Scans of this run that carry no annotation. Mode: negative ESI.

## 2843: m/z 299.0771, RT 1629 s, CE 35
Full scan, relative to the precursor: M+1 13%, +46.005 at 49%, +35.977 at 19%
ions = [
    (136.903, 100),
    (252.971, 17),
    (255.010, 5),
    (281.079, 4)
]

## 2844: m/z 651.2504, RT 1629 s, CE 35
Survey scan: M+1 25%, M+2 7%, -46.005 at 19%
ions = [
    (364.290, 21),
    (444.079, 100),
    (541.045, 28),
    (562.869, 33),
    (605.779, 50),
    (608.158, 24),
    (616.208, 20),
    (621.600, 47),
    (632.212, 39),
    (634.019, 21)
]

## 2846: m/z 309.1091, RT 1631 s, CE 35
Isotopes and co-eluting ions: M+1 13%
ions = [
    (128.018, 100),
    (291.170, 95)
]

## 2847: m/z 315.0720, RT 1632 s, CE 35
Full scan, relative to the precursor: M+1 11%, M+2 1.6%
ions = [
    (107.896, 5),
    (108.985, 9),
    (150.982, 7),
    (151.942, 29),
    (152.931, 100),
    (163.068, 10),
    (164.954, 14),
    (181.078, 4),
    (184.159, 4),
    (225.119, 5)
]

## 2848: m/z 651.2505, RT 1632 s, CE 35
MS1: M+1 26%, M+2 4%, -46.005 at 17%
ions = [
    (268.211, 7),
    (310.088, 4),
    (315.251, 16),
    (334.325, 6),
    (398.827, 12),
    (444.337, 100),
    (546.235, 9),
    (568.128, 17),
    (606.056, 61),
    (608.432, 6)
]

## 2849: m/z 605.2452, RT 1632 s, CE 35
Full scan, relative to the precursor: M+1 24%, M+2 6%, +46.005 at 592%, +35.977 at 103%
ions = [
    (389.238, 8),
    (443.339, 100),
    (467.365, 9),
    (479.264, 8),
    (485.491, 8),
    (509.340, 11),
    (531.443, 15),
    (545.224, 10),
    (572.730, 9),
    (587.310, 10)
]

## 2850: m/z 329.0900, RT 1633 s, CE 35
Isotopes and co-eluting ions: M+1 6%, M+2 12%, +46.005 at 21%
ions = [
    (147.041, 5),
    (166.967, 100),
    (172.980, 4),
    (191.037, 36),
    (209.151, 3),
    (267.118, 3),
    (284.924, 4),
    (311.055, 11)
]

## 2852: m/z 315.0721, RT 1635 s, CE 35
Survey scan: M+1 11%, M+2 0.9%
ions = [
    (107.880, 4),
    (108.962, 10),
    (151.107, 6),
    (151.945, 30),
    (153.003, 100),
    (163.070, 6),
    (164.981, 15),
    (181.052, 3),
    (207.063, 4),
    (225.014, 8)
]

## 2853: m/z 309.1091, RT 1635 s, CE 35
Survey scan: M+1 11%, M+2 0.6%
ions = [
    (127.928, 49),
    (129.021, 37),
    (292.099, 100)
]

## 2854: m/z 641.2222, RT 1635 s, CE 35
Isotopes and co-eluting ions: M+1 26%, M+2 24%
ions = [
    (331.145, 10),
    (443.252, 100),
    (485.196, 4),
    (545.138, 3)
]

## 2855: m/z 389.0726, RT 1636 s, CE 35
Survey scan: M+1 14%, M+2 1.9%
ions = [
    (128.837, 6),
    (147.032, 17),
    (190.950, 100),
    (191.958, 56),
    (209.958, 3),
    (344.173, 7),
    (371.123, 18),
    (372.123, 32)
]

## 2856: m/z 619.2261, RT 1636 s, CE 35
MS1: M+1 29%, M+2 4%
ions = [
    (286.087, 4),
    (291.047, 20),
    (309.142, 100),
    (378.132, 8),
    (503.788, 5)
]

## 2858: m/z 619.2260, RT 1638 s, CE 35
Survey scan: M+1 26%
ions = [
    (291.195, 11),
    (309.121, 100)
]

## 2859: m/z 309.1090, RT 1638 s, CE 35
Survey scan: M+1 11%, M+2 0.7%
ions = [
    (127.986, 75),
    (129.017, 34),
    (147.142, 3),
    (291.210, 22),
    (292.131, 100)
]

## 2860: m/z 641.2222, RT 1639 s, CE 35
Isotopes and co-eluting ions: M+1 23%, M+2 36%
ions = [
    (331.186, 14),
    (443.265, 100)
]

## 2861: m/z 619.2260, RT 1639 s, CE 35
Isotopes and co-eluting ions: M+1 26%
ions = [
    (291.117, 13),
    (309.164, 100),
    (310.189, 37)
]

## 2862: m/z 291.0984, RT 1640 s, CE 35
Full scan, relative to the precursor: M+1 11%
ions = [
    (108.887, 6),
    (119.034, 15),
    (126.927, 52),
    (141.051, 4),
    (163.113, 4),
    (167.079, 35),
    (185.008, 19),
    (247.089, 100),
    (273.091, 19)
]

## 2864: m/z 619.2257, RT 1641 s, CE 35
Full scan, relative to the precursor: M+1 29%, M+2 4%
ions = [
    (291.205, 9),
    (309.133, 100)
]

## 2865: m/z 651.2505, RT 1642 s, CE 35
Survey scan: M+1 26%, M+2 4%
ions = [
    (291.199, 4),
    (309.203, 15),
    (443.282, 100),
    (604.706, 32)
]

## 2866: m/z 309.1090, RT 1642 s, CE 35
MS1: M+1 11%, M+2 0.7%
ions = [
    (128.023, 87),
    (129.030, 37),
    (291.118, 25),
    (292.206, 100)
]

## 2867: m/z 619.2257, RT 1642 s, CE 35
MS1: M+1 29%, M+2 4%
ions = [
    (291.198, 9),
    (292.154, 8),
    (309.185, 100),
    (310.132, 39)
]

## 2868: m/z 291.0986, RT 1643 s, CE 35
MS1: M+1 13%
ions = [
    (108.988, 5),
    (119.013, 13),
    (126.951, 53),
    (141.073, 5),
    (163.063, 4),
    (167.052, 30),
    (185.027, 13),
    (247.146, 100),
    (273.031, 21)
]

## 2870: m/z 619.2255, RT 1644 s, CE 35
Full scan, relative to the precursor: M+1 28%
ions = [
    (291.122, 12),
    (309.134, 100),
    (310.116, 17)
]

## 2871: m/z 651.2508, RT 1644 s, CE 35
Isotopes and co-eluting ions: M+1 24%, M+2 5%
ions = [
    (309.239, 35),
    (443.348, 100),
    (604.839, 35)
]

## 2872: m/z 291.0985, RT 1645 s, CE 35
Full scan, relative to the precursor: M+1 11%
ions = [
    (109.012, 5),
    (119.054, 13),
    (126.940, 53),
    (141.076, 4),
    (163.018, 4),
    (167.073, 29),
    (185.123, 15),
    (247.172, 100),
    (273.132, 22)
]

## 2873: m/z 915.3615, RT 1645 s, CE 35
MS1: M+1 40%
ions = [
    (309.205, 100),
    (528.338, 9),
    (664.419, 4),
    (727.252, 9),
    (852.497, 19),
    (853.504, 13),
    (860.107, 8),
    (867.271, 16),
    (897.530, 34),
    (898.460, 27)
]

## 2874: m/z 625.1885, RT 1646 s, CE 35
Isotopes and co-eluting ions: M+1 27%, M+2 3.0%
ions = [
    (291.188, 13),
    (309.207, 100),
    (315.099, 42)
]

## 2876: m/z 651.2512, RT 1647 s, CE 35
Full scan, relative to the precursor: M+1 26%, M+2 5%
ions = [
    (290.957, 5),
    (309.178, 24),
    (443.346, 100),
    (604.332, 9),
    (604.998, 18)
]

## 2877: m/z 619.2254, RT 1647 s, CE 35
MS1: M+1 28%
ions = [
    (291.202, 11),
    (292.153, 7),
    (293.172, 8),
    (309.088, 94),
    (310.139, 100),
    (311.247, 67)
]

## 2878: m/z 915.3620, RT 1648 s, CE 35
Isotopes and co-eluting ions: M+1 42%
ions = [
    (291.122, 17),
    (309.175, 100),
    (558.542, 12),
    (665.649, 8),
    (755.372, 4),
    (825.853, 4),
    (870.734, 8),
    (872.850, 12),
    (875.173, 4),
    (897.554, 20)
]

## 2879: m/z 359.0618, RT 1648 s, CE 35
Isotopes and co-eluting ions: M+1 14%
ions = [
    (128.977, 6),
    (146.924, 7),
    (172.996, 7),
    (191.025, 100),
    (208.947, 4),
    (341.149, 34)
]

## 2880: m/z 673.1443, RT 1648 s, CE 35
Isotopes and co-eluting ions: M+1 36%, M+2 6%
ions = [
    (363.067, 100),
    (491.140, 4),
    (492.180, 3),
    (655.215, 9)
]

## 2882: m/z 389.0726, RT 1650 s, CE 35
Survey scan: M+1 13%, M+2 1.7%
ions = [
    (128.943, 5),
    (147.026, 8),
    (173.009, 5),
    (190.946, 100),
    (197.112, 4),
    (209.047, 7),
    (371.063, 31)
]

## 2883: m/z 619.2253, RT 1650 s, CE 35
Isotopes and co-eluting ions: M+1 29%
ions = [
    (291.212, 13),
    (292.137, 10),
    (309.142, 82),
    (310.148, 100),
    (311.135, 38)
]

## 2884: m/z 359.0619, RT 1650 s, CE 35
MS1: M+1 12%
ions = [
    (128.894, 5),
    (147.037, 7),
    (167.089, 3),
    (173.060, 8),
    (191.067, 100),
    (209.035, 8),
    (341.161, 34)
]

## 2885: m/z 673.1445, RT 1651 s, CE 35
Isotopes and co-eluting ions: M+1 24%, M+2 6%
ions = [
    (363.040, 100),
    (491.042, 5),
    (492.154, 5),
    (655.161, 12)
]

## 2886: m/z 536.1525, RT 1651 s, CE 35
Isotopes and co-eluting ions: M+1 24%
ions = [
    (291.241, 5),
    (309.240, 100)
]

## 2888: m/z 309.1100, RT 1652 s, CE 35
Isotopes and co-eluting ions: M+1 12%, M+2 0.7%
ions = [
    (127.926, 100),
    (179.993, 4),
    (291.154, 82)
]

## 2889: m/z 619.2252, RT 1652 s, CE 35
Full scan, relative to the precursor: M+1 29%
ions = [
    (291.222, 10),
    (292.247, 8),
    (293.177, 6),
    (309.141, 92),
    (310.141, 100),
    (311.226, 57)
]

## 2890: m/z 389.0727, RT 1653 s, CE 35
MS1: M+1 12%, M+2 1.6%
ions = [
    (128.900, 5),
    (146.942, 9),
    (173.011, 7),
    (190.950, 100),
    (209.049, 7),
    (371.110, 26)
]

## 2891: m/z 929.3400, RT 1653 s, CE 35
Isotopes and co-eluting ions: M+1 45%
ions = [
    (630.079, 58),
    (644.351, 51),
    (708.364, 100),
    (709.961, 48),
    (882.982, 43),
    (885.398, 52),
    (906.560, 96)
]

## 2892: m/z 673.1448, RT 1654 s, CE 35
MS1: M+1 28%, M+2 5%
ions = [
    (363.056, 100),
    (364.040, 3),
    (491.118, 5),
    (655.253, 9)
]

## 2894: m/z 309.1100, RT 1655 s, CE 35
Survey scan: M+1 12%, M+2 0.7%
ions = [
    (127.944, 100),
    (180.120, 4),
    (291.153, 96)
]

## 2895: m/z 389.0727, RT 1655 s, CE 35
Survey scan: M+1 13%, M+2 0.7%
ions = [
    (128.981, 4),
    (146.946, 9),
    (173.006, 7),
    (191.089, 100),
    (197.050, 4),
    (209.048, 6),
    (371.058, 33)
]

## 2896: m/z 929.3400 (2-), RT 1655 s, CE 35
ions = [
    (440.631, 73),
    (582.263, 60),
    (619.533, 100),
    (910.434, 97),
    (1446.494, 40),
    (1548.154, 64),
    (1705.962, 98),
    (1738.148, 53)
]

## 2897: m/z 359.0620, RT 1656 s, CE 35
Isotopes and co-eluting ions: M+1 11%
ions = [
    (129.019, 7),
    (146.906, 7),
    (172.964, 8),
    (190.942, 100),
    (209.105, 4),
    (341.142, 38)
]

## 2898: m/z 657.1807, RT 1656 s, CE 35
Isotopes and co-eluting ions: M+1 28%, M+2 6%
ions = [
    (291.176, 6),
    (309.207, 42),
    (347.085, 100),
    (476.281, 38),
    (528.264, 17),
    (595.322, 6),
    (621.352, 10),
    (639.232, 50)
]

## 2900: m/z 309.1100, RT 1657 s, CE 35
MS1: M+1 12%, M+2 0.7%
ions = [
    (127.939, 100),
    (180.102, 3),
    (273.164, 3),
    (291.150, 89)
]

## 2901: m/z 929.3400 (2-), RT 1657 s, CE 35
ions = [
    (399.334, 16),
    (453.568, 100),
    (619.303, 24),
    (727.588, 25),
    (758.992, 29),
    (773.522, 76),
    (845.514, 25),
    (866.714, 67),
    (910.741, 51),
    (1047.077, 23)
]

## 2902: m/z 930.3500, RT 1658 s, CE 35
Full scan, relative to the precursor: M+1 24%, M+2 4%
ions = [
    (703.008, 96),
    (788.175, 100)
]

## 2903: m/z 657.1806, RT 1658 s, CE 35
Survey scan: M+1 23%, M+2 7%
ions = [
    (291.113, 7),
    (309.214, 42),
    (347.182, 100),
    (476.210, 35),
    (528.217, 24),
    (595.296, 6),
    (621.234, 10),
    (639.234, 52)
]

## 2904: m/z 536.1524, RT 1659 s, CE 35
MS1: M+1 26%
ions = [
    (291.226, 4),
    (309.253, 100)
]

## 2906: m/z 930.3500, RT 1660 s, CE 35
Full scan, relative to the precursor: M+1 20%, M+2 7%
ions = [
    (894.563, 82),
    (912.931, 100)
]

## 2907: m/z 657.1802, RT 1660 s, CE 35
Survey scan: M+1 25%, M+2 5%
ions = [
    (291.214, 7),
    (309.218, 26),
    (347.171, 100),
    (476.259, 36),
    (528.263, 10),
    (595.273, 7),
    (621.331, 12),
    (639.199, 49)
]

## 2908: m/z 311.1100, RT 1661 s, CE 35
ions = [
    (127.969, 63),
    (128.941, 33),
    (130.017, 44),
    (291.192, 11),
    (292.233, 5),
    (293.248, 100)
]

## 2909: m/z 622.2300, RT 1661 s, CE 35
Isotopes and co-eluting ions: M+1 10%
ions = [
    (291.166, 5),
    (292.205, 15),
    (293.183, 11),
    (309.079, 47),
    (310.127, 100),
    (311.103, 64),
    (312.243, 47),
    (566.369, 3),
    (604.307, 3)
]

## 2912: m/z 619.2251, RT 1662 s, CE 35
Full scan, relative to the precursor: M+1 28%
ions = [
    (291.212, 11),
    (309.153, 100)
]

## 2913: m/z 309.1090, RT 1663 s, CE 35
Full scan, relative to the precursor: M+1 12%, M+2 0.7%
ions = [
    (127.974, 86),
    (129.012, 39),
    (291.152, 18),
    (292.168, 100)
]

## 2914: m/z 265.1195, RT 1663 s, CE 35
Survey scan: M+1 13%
ions = [
    (118.993, 4),
    (126.964, 40),
    (127.996, 5),
    (221.108, 6),
    (247.114, 100)
]

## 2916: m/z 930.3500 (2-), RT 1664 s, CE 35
ions = [
    (866.386, 60),
    (911.952, 100)
]

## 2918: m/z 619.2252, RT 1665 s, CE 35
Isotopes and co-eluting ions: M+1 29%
ions = [
    (291.215, 12),
    (309.167, 100)
]

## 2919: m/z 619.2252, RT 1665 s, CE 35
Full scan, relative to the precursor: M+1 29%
ions = [
    (291.117, 11),
    (309.158, 100)
]

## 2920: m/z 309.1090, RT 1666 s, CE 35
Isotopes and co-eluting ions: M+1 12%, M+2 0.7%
ions = [
    (127.910, 98),
    (128.943, 47),
    (291.318, 22),
    (292.132, 100)
]

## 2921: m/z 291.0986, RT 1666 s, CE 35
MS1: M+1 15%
ions = [
    (109.002, 4),
    (119.009, 13),
    (126.895, 49),
    (141.057, 6),
    (163.017, 5),
    (167.045, 25),
    (184.985, 19),
    (247.100, 100),
    (273.092, 21)
]

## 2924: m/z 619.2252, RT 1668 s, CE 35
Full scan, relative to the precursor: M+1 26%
ions = [
    (291.186, 13),
    (309.126, 100)
]

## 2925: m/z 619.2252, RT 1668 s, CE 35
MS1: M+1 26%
ions = [
    (291.170, 11),
    (309.136, 100),
    (310.228, 10)
]

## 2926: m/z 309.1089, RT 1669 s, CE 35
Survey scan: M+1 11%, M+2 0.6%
ions = [
    (127.946, 78),
    (129.044, 43),
    (274.142, 3),
    (291.160, 22),
    (292.148, 100)
]

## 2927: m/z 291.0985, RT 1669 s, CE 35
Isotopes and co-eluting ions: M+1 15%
ions = [
    (109.011, 4),
    (118.991, 12),
    (127.010, 57),
    (140.995, 7),
    (162.930, 5),
    (167.014, 28),
    (185.035, 18),
    (247.176, 100),
    (273.002, 17)
]

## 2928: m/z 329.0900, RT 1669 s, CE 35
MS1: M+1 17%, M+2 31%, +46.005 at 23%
ions = [
    (152.062, 4),
    (167.052, 100),
    (311.097, 4)
]

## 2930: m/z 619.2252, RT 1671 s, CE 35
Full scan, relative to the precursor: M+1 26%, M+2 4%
ions = [
    (291.237, 13),
    (309.172, 100),
    (310.143, 25)
]

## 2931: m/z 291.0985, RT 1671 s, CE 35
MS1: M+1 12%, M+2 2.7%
ions = [
    (108.933, 5),
    (118.934, 11),
    (126.934, 57),
    (141.095, 4),
    (163.025, 6),
    (167.098, 34),
    (185.058, 17),
    (247.108, 100),
    (273.143, 20)
]

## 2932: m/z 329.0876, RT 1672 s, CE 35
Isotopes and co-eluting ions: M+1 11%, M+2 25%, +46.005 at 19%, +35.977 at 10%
ions = [
    (166.955, 100),
    (310.948, 3)
]

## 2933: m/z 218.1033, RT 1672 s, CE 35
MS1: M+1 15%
ions = [
    (87.872, 100),
    (146.081, 12),
    (200.141, 3)
]

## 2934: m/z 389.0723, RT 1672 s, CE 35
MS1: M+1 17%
ions = [
    (129.872, 3),
    (146.986, 8),
    (172.866, 5),
    (191.001, 100),
    (192.068, 59),
    (209.058, 9),
    (310.341, 5),
    (338.247, 4),
    (371.143, 7),
    (372.027, 32)
]

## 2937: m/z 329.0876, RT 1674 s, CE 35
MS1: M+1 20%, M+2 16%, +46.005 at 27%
ions = [
    (167.048, 100),
    (283.039, 3),
    (310.881, 3)
]

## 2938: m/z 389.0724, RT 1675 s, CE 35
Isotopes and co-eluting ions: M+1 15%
ions = [
    (128.941, 15),
    (129.876, 17),
    (147.084, 15),
    (191.016, 100),
    (191.909, 79),
    (209.163, 14),
    (312.230, 7),
    (354.093, 10),
    (371.657, 44),
    (372.403, 16)
]

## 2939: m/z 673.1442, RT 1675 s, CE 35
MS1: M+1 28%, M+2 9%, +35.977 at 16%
ions = [
    (265.985, 3),
    (330.669, 5),
    (363.199, 100),
    (440.084, 4),
    (491.133, 7),
    (654.778, 3),
    (655.440, 5)
]

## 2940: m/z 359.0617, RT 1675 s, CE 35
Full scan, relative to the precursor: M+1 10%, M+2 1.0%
ions = [
    (146.851, 11),
    (173.038, 5),
    (190.959, 100),
    (192.123, 48),
    (209.145, 4),
    (288.065, 6),
    (300.227, 4),
    (323.966, 5),
    (341.369, 22),
    (342.123, 41)
]

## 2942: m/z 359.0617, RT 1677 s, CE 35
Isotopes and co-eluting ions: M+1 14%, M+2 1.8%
ions = [
    (128.971, 3),
    (147.057, 9),
    (172.986, 7),
    (191.018, 100),
    (209.086, 5),
    (341.117, 32)
]

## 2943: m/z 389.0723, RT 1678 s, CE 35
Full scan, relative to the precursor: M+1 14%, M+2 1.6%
ions = [
    (128.848, 3),
    (146.988, 7),
    (172.991, 6),
    (191.034, 100),
    (209.041, 5),
    (371.091, 25)
]

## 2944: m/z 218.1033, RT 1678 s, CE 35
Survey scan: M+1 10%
ions = [
    (87.929, 100),
    (145.962, 11)
]

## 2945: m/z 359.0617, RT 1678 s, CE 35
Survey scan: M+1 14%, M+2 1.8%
ions = [
    (128.966, 4),
    (147.029, 6),
    (173.070, 4),
    (174.070, 6),
    (190.939, 100),
    (192.071, 52),
    (208.995, 7),
    (323.993, 4),
    (341.393, 12),
    (342.168, 30)
]

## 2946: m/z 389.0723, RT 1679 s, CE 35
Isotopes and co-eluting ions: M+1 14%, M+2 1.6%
ions = [
    (146.946, 14),
    (173.063, 14),
    (191.027, 100),
    (192.043, 68),
    (197.029, 14),
    (312.297, 9),
    (346.270, 8),
    (354.018, 10),
    (371.097, 16),
    (372.229, 40)
]

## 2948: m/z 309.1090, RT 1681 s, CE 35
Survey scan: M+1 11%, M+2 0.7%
ions = [
    (127.951, 100),
    (180.066, 4),
    (271.076, 8),
    (273.054, 4),
    (291.074, 100)
]

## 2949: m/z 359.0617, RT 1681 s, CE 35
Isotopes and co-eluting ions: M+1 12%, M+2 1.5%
ions = [
    (128.996, 6),
    (147.003, 9),
    (172.975, 7),
    (190.968, 100),
    (209.111, 6),
    (341.091, 29)
]

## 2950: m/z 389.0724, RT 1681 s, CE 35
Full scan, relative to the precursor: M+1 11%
ions = [
    (128.891, 6),
    (146.938, 12),
    (173.028, 7),
    (191.038, 100),
    (209.030, 5),
    (371.132, 34)
]

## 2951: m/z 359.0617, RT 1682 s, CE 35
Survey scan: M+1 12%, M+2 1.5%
ions = [
    (146.987, 7),
    (147.890, 5),
    (173.091, 7),
    (190.968, 100),
    (192.047, 64),
    (209.102, 14),
    (210.025, 5),
    (314.019, 6),
    (341.057, 13),
    (341.991, 39)
]

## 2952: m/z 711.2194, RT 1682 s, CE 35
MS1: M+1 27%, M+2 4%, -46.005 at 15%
ions = [
    (264.901, 25),
    (341.146, 19),
    (363.339, 16),
    (490.741, 26),
    (601.694, 26),
    (626.860, 29),
    (656.831, 25),
    (665.039, 17),
    (674.873, 100),
    (692.906, 63)
]

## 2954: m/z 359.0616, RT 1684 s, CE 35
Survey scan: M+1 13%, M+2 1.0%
ions = [
    (128.917, 6),
    (146.994, 8),
    (172.980, 9),
    (191.057, 100),
    (209.085, 5),
    (341.103, 31)
]

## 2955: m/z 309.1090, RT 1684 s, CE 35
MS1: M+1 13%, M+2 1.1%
ions = [
    (127.924, 100),
    (179.996, 4),
    (271.085, 15),
    (273.034, 3),
    (291.089, 85)
]

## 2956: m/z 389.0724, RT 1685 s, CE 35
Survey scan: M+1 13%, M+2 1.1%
ions = [
    (129.019, 4),
    (147.009, 7),
    (172.985, 7),
    (190.951, 100),
    (209.057, 7),
    (371.058, 24)
]

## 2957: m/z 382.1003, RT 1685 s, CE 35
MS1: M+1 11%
ions = [
    (114.849, 6),
    (134.018, 21),
    (206.018, 100),
    (232.081, 5),
    (250.031, 29),
    (266.170, 16),
    (321.232, 4),
    (363.126, 5),
    (364.328, 5)
]

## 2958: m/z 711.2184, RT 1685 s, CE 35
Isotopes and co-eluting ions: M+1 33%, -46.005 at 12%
ions = [
    (381.442, 29),
    (503.968, 20),
    (541.368, 43),
    (591.461, 39),
    (636.114, 33),
    (665.470, 100),
    (670.034, 17),
    (673.100, 26),
    (675.113, 67),
    (680.129, 76)
]

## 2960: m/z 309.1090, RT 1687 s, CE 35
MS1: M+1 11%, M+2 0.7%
ions = [
    (128.018, 100),
    (180.074, 4),
    (271.064, 12),
    (273.142, 4),
    (291.181, 93)
]

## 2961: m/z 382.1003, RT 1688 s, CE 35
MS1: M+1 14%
ions = [
    (134.003, 17),
    (206.052, 100),
    (250.039, 28),
    (266.071, 18),
    (364.165, 6)
]

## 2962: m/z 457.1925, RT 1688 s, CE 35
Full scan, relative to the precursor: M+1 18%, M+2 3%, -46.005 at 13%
ions = [
    (411.208, 100)
]

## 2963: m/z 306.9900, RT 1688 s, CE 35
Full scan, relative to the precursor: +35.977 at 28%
ions = [
    (271.097, 100),
    (289.236, 9)
]

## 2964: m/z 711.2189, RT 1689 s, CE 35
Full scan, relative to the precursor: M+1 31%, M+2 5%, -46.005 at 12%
ions = [
    (286.119, 38),
    (398.876, 29),
    (432.978, 55),
    (532.507, 24),
    (613.050, 32),
    (637.086, 26),
    (665.424, 100),
    (671.325, 27),
    (673.107, 25),
    (692.836, 65)
]

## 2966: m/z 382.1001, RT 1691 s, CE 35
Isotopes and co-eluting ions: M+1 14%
ions = [
    (114.911, 6),
    (134.027, 26),
    (206.104, 100),
    (232.147, 4),
    (250.008, 30),
    (266.187, 23),
    (363.382, 3),
    (364.207, 7)
]

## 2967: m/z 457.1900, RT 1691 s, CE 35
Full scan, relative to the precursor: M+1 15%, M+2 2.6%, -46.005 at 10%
ions = [
    (411.197, 100)
]

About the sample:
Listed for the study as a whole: food metagenome, blank sample
Instrument: LTQ-FT (Thermo Fisher Scientific)
Sample: organism: food metagenome; food: Tofu
Study: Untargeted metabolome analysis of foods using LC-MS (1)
